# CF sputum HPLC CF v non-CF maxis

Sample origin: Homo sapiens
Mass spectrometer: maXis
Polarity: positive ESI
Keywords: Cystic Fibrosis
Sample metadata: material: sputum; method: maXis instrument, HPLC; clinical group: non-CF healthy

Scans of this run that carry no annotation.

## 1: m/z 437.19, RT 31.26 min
155.07[5]
176.99[5]
184.08[5]
189.00[5]
199.01[5]
265.11[6]
303.12[18]
304.12[12]
368.77[5]
437.19[100]

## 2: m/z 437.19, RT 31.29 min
104.11[4]
184.08[4]
189.01[4]
192.94[4]
206.01[4]
227.11[5]
303.12[24]
304.12[4]
354.08[4]
437.19[100]

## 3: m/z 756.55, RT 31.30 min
146.98[41]
184.07[100]
185.07[7]
361.27[8]
362.27[5]
438.20[6]
439.21[6]
573.48[9]
697.47[8]
756.55[11]

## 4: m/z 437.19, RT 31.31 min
126.98[5]
156.98[5]
163.02[5]
169.05[7]
207.02[5]
259.09[7]
303.12[34]
304.12[13]
331.24[6]
437.19[100]

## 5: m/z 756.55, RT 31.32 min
146.98[41]
184.07[100]
185.07[14]
362.27[16]
438.20[8]
551.50[10]
573.48[13]
697.48[17]
698.47[7]
756.55[19]

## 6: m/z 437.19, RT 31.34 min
95.09[5]
125.01[4]
161.02[4]
190.00[4]
195.08[4]
196.58[5]
259.09[6]
303.12[35]
304.13[7]
437.19[100]

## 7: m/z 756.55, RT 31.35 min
123.12[12]
146.98[34]
184.07[100]
437.18[19]
552.51[12]
573.48[13]
574.48[13]
697.48[22]
698.48[16]
756.55[24]

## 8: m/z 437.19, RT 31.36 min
121.96[3]
185.00[5]
189.00[4]
200.99[3]
259.10[11]
302.99[3]
303.12[28]
304.12[5]
377.23[3]
437.19[100]

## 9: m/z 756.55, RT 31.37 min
125.00[7]
146.98[23]
184.07[100]
226.95[8]
392.29[6]
551.52[7]
552.50[7]
573.49[15]
697.47[11]
756.55[12]

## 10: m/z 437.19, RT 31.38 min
148.68[4]
155.09[3]
163.01[3]
215.04[3]
241.08[4]
259.09[6]
303.12[19]
304.13[4]
312.01[3]
437.19[100]

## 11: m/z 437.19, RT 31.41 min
117.07[4]
169.05[6]
186.08[3]
229.08[5]
259.09[12]
288.13[4]
303.12[34]
304.12[7]
437.11[4]
437.19[100]

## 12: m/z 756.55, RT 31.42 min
86.10[5]
146.98[26]
164.99[4]
184.07[100]
297.28[4]
437.19[7]
573.48[7]
697.48[13]
698.48[4]
756.55[14]
